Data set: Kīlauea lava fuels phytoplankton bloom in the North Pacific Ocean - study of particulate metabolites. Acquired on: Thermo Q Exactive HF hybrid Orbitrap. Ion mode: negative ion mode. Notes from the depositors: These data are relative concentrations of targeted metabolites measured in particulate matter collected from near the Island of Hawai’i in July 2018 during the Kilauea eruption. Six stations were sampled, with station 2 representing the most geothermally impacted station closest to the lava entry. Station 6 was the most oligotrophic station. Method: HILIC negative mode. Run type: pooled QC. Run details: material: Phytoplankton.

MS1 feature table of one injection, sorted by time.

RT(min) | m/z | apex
5.40 | 311.169 | 8.5e4
5.40 | 211.282 | 6.6e4
5.41 | 112.998 | 7.3e4
5.43 | 391.181 | 8.5e4
5.43 | 126.904 | 8.4e4
5.43 | 227.719 | 7.0e4
5.43 | 212.018 | 5.9e4
5.46 | 238.109 | 9.2e4
5.47 | 180.090 | 2.0e5
5.47 | 226.108 | 7.8e4
5.51 | 220.998 | 1.7e5
5.51 | 136.039 | 1.6e5
5.51 | 61.036 | 1.5e5
5.51 | 60.966 | 1.0e5
5.51 | 268.071 | 6.1e4
5.51 | 87.008 | 5.7e4
5.52 | 135.097 | 2.9e5
5.52 | 411.090 | 2.1e5
5.52 | 390.176 | 2.1e5
5.52 | 132.867 | 8.4e4
5.54 | 123.901 | 2.6e5
5.54 | 178.081 | 1.8e5
5.54 | 280.265 | 1.2e5
5.54 | 239.113 | 6.9e4
5.55 | 164.035 | 1.2e5
5.55 | 166.017 | 8.1e4
5.55 | 212.834 | 6.1e4
5.57 | 61.017 | 1.4e5
5.57 | 210.071 | 9.0e4
5.58 | 313.931 | 7.2e4
5.60 | 61.037 | 9.0e4
5.64 | 61.009 | 1.1e5
5.66 | 99.925 | 8.5e4
5.66 | 101.023 | 6.1e4
5.68 | 60.957 | 1.8e5
5.68 | 238.109 | 7.0e4
5.69 | 306.058 | 8.7e4
5.69 | 233.924 | 8.2e4
5.71 | 281.249 | 6.8e4
5.71 | 117.055 | 5.6e4
5.72 | 214.080 | 3.1e5
5.72 | 74.992 | 2.9e5
5.72 | 148.112 | 8.7e4
5.72 | 64.000 | 7.5e4
5.74 | 60.957 | 2.1e5
5.74 | 164.071 | 1.9e5
5.74 | 227.714 | 1.3e5
5.74 | 172.121 | 8.8e4
5.75 | 311.169 | 1.0e5
5.75 | 193.066 | 7.9e4
5.75 | 149.076 | 6.5e4
5.77 | 279.039 | 1.7e5
5.77 | 283.630 | 9.2e4
5.77 | 222.970 | 7.7e4
5.79 | 243.062 | 1.5e5
5.79 | 366.036 | 1.4e5
5.79 | 156.996 | 5.7e4
5.80 | 239.140 | 3.3e5
5.80 | 251.079 | 1.4e5
5.80 | 137.940 | 1.0e5
5.80 | 260.129 | 5.5e4
5.82 | 61.009 | 7.9e4
5.83 | 61.027 | 1.8e5
5.83 | 136.936 | 7.6e4
5.85 | 281.036 | 8.9e4
5.85 | 212.873 | 7.2e4
5.85 | 157.012 | 6.5e4
5.85 | 211.282 | 6.2e4
5.86 | 310.903 | 2.4e5
5.86 | 194.940 | 1.5e5
5.86 | 473.283 | 1.0e5
5.86 | 325.185 | 9.0e4
5.86 | 293.892 | 5.7e4
5.86 | 157.050 | 5.7e4
5.86 | 105.935 | 5.1e4
5.88 | 313.932 | 6.4e4
5.88 | 294.180 | 5.4e4
5.89 | 292.892 | 3.0e5
5.91 | 233.924 | 9.6e4
5.93 | 250.145 | 6.5e4
5.94 | 112.998 | 7.3e4
5.96 | 206.046 | 1.0e5
5.96 | 137.027 | 1.0e5
5.96 | 98.024 | 6.2e4
5.97 | 192.911 | 7.2e4
5.99 | 101.060 | 1.4e5
6.00 | 61.017 | 1.8e5
6.00 | 61.009 | 1.4e5
6.00 | 107.035 | 8.8e4
6.02 | 60.869 | 3.3e5
6.02 | 60.974 | 9.7e4
6.04 | 195.905 | 1.8e5
6.05 | 306.069 | 1.9e5
6.07 | 74.993 | 3.2e5
6.07 | 239.113 | 5.5e4
6.08 | 227.711 | 1.2e5
6.08 | 99.925 | 9.0e4
6.08 | 424.902 | 8.4e4
6.08 | 337.331 | 6.0e4
6.10 | 325.185 | 9.5e4
